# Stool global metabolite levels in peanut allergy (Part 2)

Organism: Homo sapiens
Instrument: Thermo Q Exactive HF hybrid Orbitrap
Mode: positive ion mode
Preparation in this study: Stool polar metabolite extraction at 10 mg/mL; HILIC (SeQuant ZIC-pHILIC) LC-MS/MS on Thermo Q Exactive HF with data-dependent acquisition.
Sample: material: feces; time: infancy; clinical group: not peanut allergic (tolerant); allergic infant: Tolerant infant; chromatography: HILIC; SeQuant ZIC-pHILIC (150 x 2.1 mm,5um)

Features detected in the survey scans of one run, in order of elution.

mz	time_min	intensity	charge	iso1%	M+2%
262.1814	6.90	2.6e5	-	-	-
305.1148	6.90	2.5e5	-	-	-
143.1181	6.90	1.7e5	-	-	-
211.0700	6.90	1.7e5	-	-	-
236.1119	6.90	1.6e5	-	-	-
339.1654	6.90	1.5e5	-	-	-
227.0494	6.90	1.4e5	-	-	-
240.1221	6.90	1.3e5	-	-	-
500.2358	6.90	1.2e5	-	-	-
326.1819	6.90	1.2e5	-	-	-
208.0642	6.93	4.1e5	-	-	-
270.1459	6.93	3.7e5	-	-	-
211.0722	6.93	2.1e5	-	-	-
149.0813	6.93	2.0e5	-	-	-
140.0710	6.93	1.9e5	-	-	-
222.0885	6.93	1.9e5	-	-	-
113.0603	6.93	1.8e5	-	-	-
107.0496	6.93	1.8e5	-	-	-
194.0565	6.93	1.7e5	-	-	-
247.1275	6.93	1.7e5	-	-	-
183.0880	6.93	1.6e5	-	-	-
240.1163	6.93	1.5e5	-	-	-
210.0762	6.93	1.5e5	-	-	-
271.1409	6.93	1.3e5	-	-	-
284.1227	6.93	1.3e5	-	-	-
478.2404	6.93	1.3e5	-	-	-
204.1235	6.95	5.0e5	-	-	-
134.0813	6.95	3.5e5	-	-	-
140.6687	6.95	2.8e5	3	35	-
131.0495	6.95	2.4e5	-	-	-
326.1692	6.95	2.2e5	-	-	-
362.2303	6.95	2.2e5	-	-	-
188.1287	6.95	2.2e5	-	-	-
146.0925	6.95	2.1e5	-	-	-
152.1284	6.95	2.0e5	-	-	-
276.1538	6.95	2.0e5	-	-	-
146.9807	6.95	1.9e5	-	-	-
387.2689	6.95	1.9e5	-	-	-
346.1952	6.95	1.9e5	-	-	-
160.0972	6.95	1.8e5	-	-	-
478.2383	6.95	1.7e5	-	-	-
177.1124	6.95	1.7e5	-	-	-
165.5790	6.95	1.6e5	-	-	-
245.1484	6.95	1.6e5	-	-	-
149.0235	6.95	1.5e5	-	-	-
225.0879	6.95	1.5e5	-	-	-
169.0609	6.95	1.4e5	-	-	-
247.1300	6.95	1.4e5	-	-	-
403.1702	6.95	1.3e5	-	-	-
410.2163	6.95	1.3e5	-	-	-
243.0988	6.95	1.3e5	-	-	-
248.1124	6.95	1.3e5	-	-	-
372.1878	6.98	7.8e5	-	-	-
135.1019	6.98	5.5e5	-	-	-
204.0873	6.98	5.0e5	-	-	-
224.0927	6.98	3.9e5	-	-	-
105.0664	6.98	3.2e5	-	-	-
218.1396	6.98	2.7e5	-	-	-
286.1409	6.98	2.3e5	-	-	-
113.0714	6.98	1.9e5	-	-	-
134.0274	6.98	1.5e5	-	-	-
383.1912	6.98	1.5e5	-	-	-
140.6995	6.98	1.4e5	-	-	-
163.0969	6.98	1.4e5	-	-	-
141.4338	6.98	1.3e5	-	-	-
243.0964	6.98	1.3e5	-	-	-
283.1291	6.98	1.2e5	-	-	-
278.1160	6.98	1.2e5	-	-	-
166.0469	7.00	5.9e5	-	-	-
390.1679	7.00	3.6e5	-	-	-
141.0488	7.00	2.8e5	-	-	-
141.1260	7.00	2.7e5	-	-	-
305.1180	7.00	2.3e5	-	-	-
314.2787	7.00	1.8e5	-	-	-
180.1364	7.00	1.8e5	-	-	-
222.0864	7.00	1.8e5	-	-	-
166.0648	7.00	1.5e5	-	-	-
407.2185	7.00	1.4e5	-	-	-
346.1991	7.00	1.4e5	-	-	-
192.0691	7.00	1.3e5	-	-	-
285.1539	7.00	1.3e5	-	-	-
141.0888	7.00	1.3e5	-	-	-
174.1127	7.03	7.0e5	-	-	-
175.1104	7.03	6.3e5	-	-	-
436.2214	7.03	4.2e5	-	-	-
144.0810	7.03	4.1e5	-	-	-
224.0909	7.03	3.9e5	-	-	-
359.2634	7.03	3.6e5	-	-	-
149.0598	7.03	2.9e5	-	-	-
96.0689	7.03	2.2e5	-	-	-
317.1802	7.03	2.1e5	-	-	-
118.0656	7.03	2.1e5	-	-	-
362.2343	7.03	2.0e5	-	-	-
250.1295	7.03	1.8e5	-	-	-
392.1792	7.03	1.7e5	-	-	-
188.1114	7.03	1.6e5	-	-	-
283.1166	7.03	1.5e5	-	-	-
230.1016	7.03	1.5e5	-	-	-
190.0863	7.03	1.4e5	-	-	-
165.0956	7.03	1.3e5	-	-	-
270.1434	7.05	3.2e5	-	-	-
192.1232	7.05	2.2e5	-	-	-
253.1169	7.05	1.8e5	-	-	-
207.1132	7.05	1.7e5	-	-	-
140.0709	7.05	1.5e5	-	-	-
284.1251	7.05	1.4e5	-	-	-
201.1240	7.05	1.4e5	-	-	-
327.1554	7.05	1.2e5	-	-	-
166.0508	7.08	5.6e5	-	-	-
390.1637	7.08	4.8e5	-	-	-
468.2321	7.08	3.9e5	-	-	-
131.0496	7.08	3.1e5	-	-	-
161.0811	7.08	3.0e5	-	-	-
145.0691	7.08	2.9e5	-	-	-
184.0601	7.08	2.8e5	-	-	-
141.4642	7.08	2.5e5	-	-	-
286.1381	7.08	2.3e5	-	-	-
387.2732	7.08	2.2e5	-	-	-
314.2817	7.08	2.2e5	-	-	-
96.0684	7.08	1.9e5	-	-	-
166.5950	7.08	1.7e5	-	-	-
120.0570	7.08	1.6e5	-	-	-
270.1072	7.08	1.2e5	-	-	-
436.2170	7.10	4.4e5	1	26	-
204.1237	7.10	3.0e5	-	-	-
322.1491	7.10	2.3e5	-	-	-
318.1793	7.10	2.1e5	-	-	-
245.1395	7.10	1.8e5	-	-	-
602.3004	7.10	1.7e5	-	-	-
149.0236	7.10	1.6e5	-	-	-
133.0320	7.10	1.3e5	-	-	-
227.1273	7.10	1.3e5	-	-	-
153.9994	7.13	3.0e5	-	-	-
468.2366	7.13	2.9e5	-	-	-
107.0497	7.13	2.5e5	-	-	-
141.0826	7.13	2.3e5	-	-	-
302.1260	7.13	2.1e5	-	-	-
134.0813	7.13	2.0e5	-	-	-
101.0716	7.13	1.8e5	-	-	-
166.1632	7.13	1.6e5	-	-	-
163.0967	7.13	1.6e5	-	-	-
181.0608	7.13	1.5e5	-	-	-
154.0863	7.13	1.5e5	-	-	-
126.0554	7.13	1.5e5	-	-	-
193.0977	7.13	1.4e5	-	-	-
70.0659	7.13	1.4e5	-	-	-
147.0651	7.13	1.3e5	-	-	-
141.0972	7.15	6.4e5	-	-	-
114.0667	7.15	3.8e5	-	-	-
218.1032	7.15	3.2e5	-	-	-
302.1229	7.15	2.4e5	-	-	-
225.0858	7.15	2.1e5	-	-	-
128.0711	7.15	1.9e5	-	-	-
216.0862	7.15	1.7e5	-	-	-
89.1079	7.15	1.3e5	-	-	-
163.1333	7.17	2.5e5	-	-	-
339.1532	7.17	2.4e5	-	-	-
359.2672	7.17	2.4e5	-	-	-
339.1566	7.17	1.6e5	-	-	-
201.1229	7.17	1.5e5	-	-	-
141.0369	7.19	3.9e5	-	-	-
184.0611	7.19	2.6e5	-	-	-
159.0282	7.19	2.2e5	-	-	-
216.0869	7.19	2.1e5	-	-	-
318.1831	7.19	1.8e5	-	-	-
227.1034	7.22	5.8e5	-	-	-
166.0509	7.22	5.2e5	-	-	-
255.1352	7.22	2.4e5	-	-	-
218.1378	7.22	2.3e5	-	-	-
322.1529	7.22	2.2e5	-	-	-
188.1284	7.22	1.5e5	-	-	-
373.1918	7.22	1.3e5	-	-	-
243.1353	7.22	1.2e5	-	-	-
114.0555	7.24	8.2e5	-	-	-
200.0922	7.24	5.5e5	-	-	-
227.1382	7.24	2.9e5	1	18	-
255.1326	7.24	2.4e5	-	-	-
213.0988	7.24	2.3e5	-	-	-
196.0908	7.24	2.3e5	-	-	-
147.0655	7.24	1.9e5	-	-	-
245.1373	7.24	1.9e5	-	-	-
185.0924	7.24	1.9e5	-	-	-
253.1195	7.24	1.8e5	-	-	-
72.0815	7.24	1.7e5	-	-	-
161.0814	7.24	1.5e5	-	-	-
180.1364	7.24	1.3e5	-	-	-
148.0607	7.26	2.0e5	-	-	-
199.0713	7.26	1.8e5	-	-	-
252.1244	7.26	1.2e5	-	-	-
294.1558	7.28	7.6e5	1	12	-
100.0763	7.28	2.4e5	-	-	-
201.0877	7.28	1.7e5	-	-	-
74.0972	7.28	1.6e5	-	-	-
173.1007	7.28	1.4e5	-	-	-
151.0427	7.30	7.4e5	-	-	-
114.0919	7.30	6.3e5	-	-	-
294.1533	7.30	6.0e5	1	16	-
262.1661	7.30	3.1e5	-	-	-
228.0970	7.30	2.8e5	-	-	-
151.0970	7.30	2.8e5	-	-	-
227.1400	7.30	2.7e5	1	20	-
227.1289	7.30	1.5e5	-	-	-
201.1239	7.30	1.4e5	-	-	-
111.0446	7.30	1.2e5	-	-	-
228.0987	7.33	3.7e5	-	-	-
262.1636	7.33	2.7e5	-	-	-
138.0189	7.33	1.3e5	-	-	-
133.0322	7.35	1.4e5	-	-	-
104.0712	7.37	7.1e5	-	-	-
186.1128	7.37	5.9e5	-	-	-
155.0455	7.37	5.6e5	-	-	-
186.0766	7.37	2.7e5	-	-	-
259.1276	7.37	2.4e5	-	-	-
259.1301	7.37	2.3e5	-	-	-
238.1539	7.37	2.3e5	-	-	-
184.0611	7.37	2.0e5	-	-	-
325.1384	7.40	7.2e5	1	16	-
246.1439	7.40	6.7e5	-	-	-
325.1357	7.40	6.7e5	1	17	-
248.1656	7.40	2.9e5	-	-	-
282.1181	7.40	2.9e5	-	-	-
188.1283	7.40	2.8e5	-	-	-
217.1539	7.40	2.7e5	-	-	-
159.1132	7.40	2.6e5	-	-	-
199.0717	7.40	2.5e5	-	-	-
248.1633	7.40	2.2e5	-	-	-
100.0764	7.40	2.2e5	-	-	-
198.0764	7.42	3.4e5	-	-	-
167.0376	7.42	2.0e5	-	-	-
200.0928	7.42	1.6e5	-	-	-
128.0713	7.42	1.4e5	-	-	-
222.0803	7.42	1.3e5	-	-	-
180.0661	7.42	1.2e5	-	-	-
156.0772	7.45	6.4e5	-	-	-
132.0741	7.45	4.2e5	-	-	-
282.1209	7.45	2.4e5	-	-	-
185.0926	7.45	1.7e5	-	-	-
148.0609	7.45	1.3e5	-	-	-
238.1559	7.47	3.6e5	-	-	-
139.0981	7.47	2.8e5	1	15	-
159.0091	7.47	1.9e5	-	-	-
132.1291	7.49	7.1e5	-	-	-
253.1306	7.49	6.5e5	-	-	-
287.1584	7.49	2.4e5	-	-	-
215.1395	7.51	6.6e5	-	-	-
217.1183	7.51	6.6e5	-	-	-
246.1458	7.51	6.4e5	-	-	-
304.1571	7.51	6.3e5	1	19	-
434.2479	7.51	6.2e5	1	24	-
217.1556	7.51	2.9e5	-	-	-
177.0953	7.51	2.8e5	-	-	-
564.2811	7.51	2.4e5	1	34	-
199.0720	7.51	2.0e5	-	-	-
182.0275	7.51	1.9e5	-	-	-
214.0911	7.51	1.9e5	-	-	-
434.2518	7.53	4.3e5	1	34	-
159.0849	7.53	3.6e5	-	-	-
271.1387	7.53	3.1e5	-	-	-
271.1415	7.53	2.8e5	-	-	-
602.3077	7.53	2.0e5	-	-	-
136.9985	7.53	1.6e5	-	-	-
292.1405	7.56	2.5e5	-	-	-
300.2661	7.56	2.0e5	-	-	-
307.1851	7.56	1.8e5	-	-	-
155.0535	7.56	1.4e5	-	-	-
246.1096	7.56	1.3e5	-	-	-
132.1566	7.58	2.8e5	-	-	-
137.0555	7.58	2.2e5	-	-	-
120.0815	7.58	1.9e5	-	-	-
564.2758	7.58	1.7e5	1	47	-
228.0851	7.58	1.6e5	-	-	-
175.0720	7.58	1.5e5	-	-	-
240.2059	7.58	1.3e5	-	-	-
217.0976	7.61	7.9e5	-	-	-
132.1174	7.61	2.7e5	-	-	-
132.1574	7.61	2.5e5	-	-	-
132.0479	7.61	2.4e5	-	-	-
222.1330	7.61	2.1e5	-	-	-
300.2628	7.61	1.9e5	-	-	-
86.0825	7.61	1.6e5	-	-	-
144.0811	7.61	1.5e5	-	-	-
307.1882	7.61	1.4e5	-	-	-
544.3490	7.61	1.3e5	-	-	-
92.1109	7.63	5.7e5	-	-	-
273.1430	7.63	2.5e5	-	-	-
500.2331	7.63	2.4e5	-	-	-
152.0710	7.63	2.2e5	-	-	-
370.2092	7.63	2.2e5	-	-	-
360.2108	7.63	1.7e5	-	-	-
406.1522	7.63	1.4e5	-	-	-
154.0536	7.63	1.3e5	-	-	-
430.2826	7.63	1.2e5	-	-	-
133.0995	7.65	8.2e5	-	-	-
92.1108	7.65	6.8e5	-	-	-
173.1289	7.65	5.7e5	-	-	-
244.1303	7.65	4.2e5	-	-	-
337.1955	7.65	3.6e5	-	-	-
376.2353	7.65	3.6e5	-	-	-
376.2312	7.65	3.4e5	-	-	-
340.1769	7.65	3.3e5	1	36	-
269.1233	7.65	2.8e5	-	-	-
275.1952	7.65	2.5e5	-	-	-
261.0931	7.65	2.4e5	-	-	-
273.1459	7.65	2.4e5	-	-	-
172.0605	7.65	2.3e5	-	-	-
360.2150	7.65	2.2e5	-	-	-
81.0341	7.65	2.0e5	-	-	-
500.2385	7.65	2.0e5	-	-	-
300.1569	7.65	1.9e5	-	-	-
256.1536	7.65	1.8e5	-	-	-
281.1116	7.65	1.6e5	-	-	-
406.1478	7.65	1.6e5	-	-	-
189.0950	7.65	1.5e5	-	-	-
235.0835	7.65	1.5e5	-	-	-
520.2168	7.65	1.5e5	-	-	-
430.2780	7.65	1.4e5	-	-	-
73.0292	7.65	1.3e5	-	-	-
256.1553	7.65	1.2e5	-	-	-
244.1281	7.68	4.8e5	-	-	-
132.1193	7.68	2.4e5	-	-	-
651.3088	7.68	2.0e5	-	-	-
292.1373	7.68	1.9e5	-	-	-
137.0563	7.68	1.9e5	-	-	-
275.1979	7.68	1.8e5	-	-	-
138.0262	7.68	1.8e5	-	-	-
238.1297	7.68	1.3e5	-	-	-
132.0759	7.70	7.2e5	-	-	-
256.1303	7.70	6.1e5	-	-	-
138.1160	7.70	4.0e5	-	-	-
477.2326	7.70	3.4e5	1	51	-
370.2053	7.70	2.9e5	-	-	-
337.1985	7.70	2.6e5	-	-	-
254.1147	7.70	2.4e5	-	-	-
281.1143	7.70	2.0e5	-	-	-
300.1539	7.70	2.0e5	-	-	-
129.0551	7.70	1.9e5	-	-	-
361.1464	7.70	1.5e5	-	-	-
132.4354	7.70	1.4e5	-	-	-
227.1266	7.70	1.3e5	-	-	-
269.1369	7.70	1.2e5	-	-	-
300.3450	7.70	1.2e5	-	-	-
242.1145	7.73	6.7e5	1	6	-
200.1035	7.73	6.0e5	-	-	-
256.1280	7.73	5.9e5	-	-	-
347.1413	7.73	5.3e5	1	14	-
242.1122	7.73	4.7e5	1	8	-
207.0788	7.73	2.8e5	-	-	-
425.2104	7.73	2.1e5	-	-	-
157.0611	7.73	1.9e5	-	-	-
260.1485	7.73	1.6e5	-	-	-
684.2973	7.73	1.5e5	-	-	-
340.1681	7.76	8.5e5	1	15	-
239.1145	7.76	7.6e5	1	9	18
232.1300	7.76	5.5e5	-	-	-
276.1089	7.76	4.9e5	-	-	-
384.2153	7.76	2.8e5	-	-	-
254.1121	7.76	2.3e5	-	-	-
272.1224	7.76	2.2e5	-	-	-
316.1019	7.76	2.1e5	-	-	-
425.2151	7.76	2.1e5	-	-	-
240.1221	7.76	1.9e5	-	-	-
317.1839	7.76	1.7e5	-	-	-
240.2083	7.76	1.6e5	-	-	-
247.1528	7.76	1.5e5	-	-	-
180.0766	7.76	1.4e5	-	-	-
110.0715	7.76	1.4e5	-	-	-
236.1129	7.76	1.4e5	-	-	-
313.1015	7.76	1.3e5	-	-	-
301.1772	7.76	1.3e5	-	-	-
169.0979	7.79	7.6e5	-	-	-
276.1064	7.79	4.9e5	-	-	-
178.0616	7.79	4.8e5	-	-	-
215.1396	7.79	4.2e5	-	-	-
142.0503	7.79	4.0e5	-	-	-
256.1402	7.79	3.8e5	-	-	-
278.1246	7.79	3.5e5	-	-	-
261.0959	7.79	3.0e5	-	-	-
207.0805	7.79	2.8e5	-	-	-
243.1351	7.79	2.6e5	-	-	-
272.1255	7.79	2.5e5	-	-	-
316.0988	7.79	2.3e5	-	-	-
327.1533	7.79	2.0e5	-	-	-
384.2108	7.79	2.0e5	-	-	-
295.1204	7.79	1.9e5	-	-	-
267.1326	7.79	1.8e5	-	-	-
317.1802	7.79	1.8e5	-	-	-
301.1740	7.79	1.7e5	-	-	-
240.1241	7.79	1.7e5	-	-	-
506.2384	7.79	1.7e5	1	52	-
167.0817	7.79	1.7e5	-	-	-
360.1742	7.79	1.6e5	-	-	-
238.1274	7.79	1.6e5	-	-	-
318.1679	7.79	1.5e5	-	-	-
261.1458	7.79	1.4e5	-	-	-
276.1565	7.79	1.3e5	-	-	-
211.1169	7.79	1.3e5	-	-	-
260.1511	7.79	1.3e5	-	-	-
243.0984	7.79	1.2e5	-	-	-
213.0864	7.81	8.5e5	-	-	-
169.0973	7.81	7.6e5	1	6	-
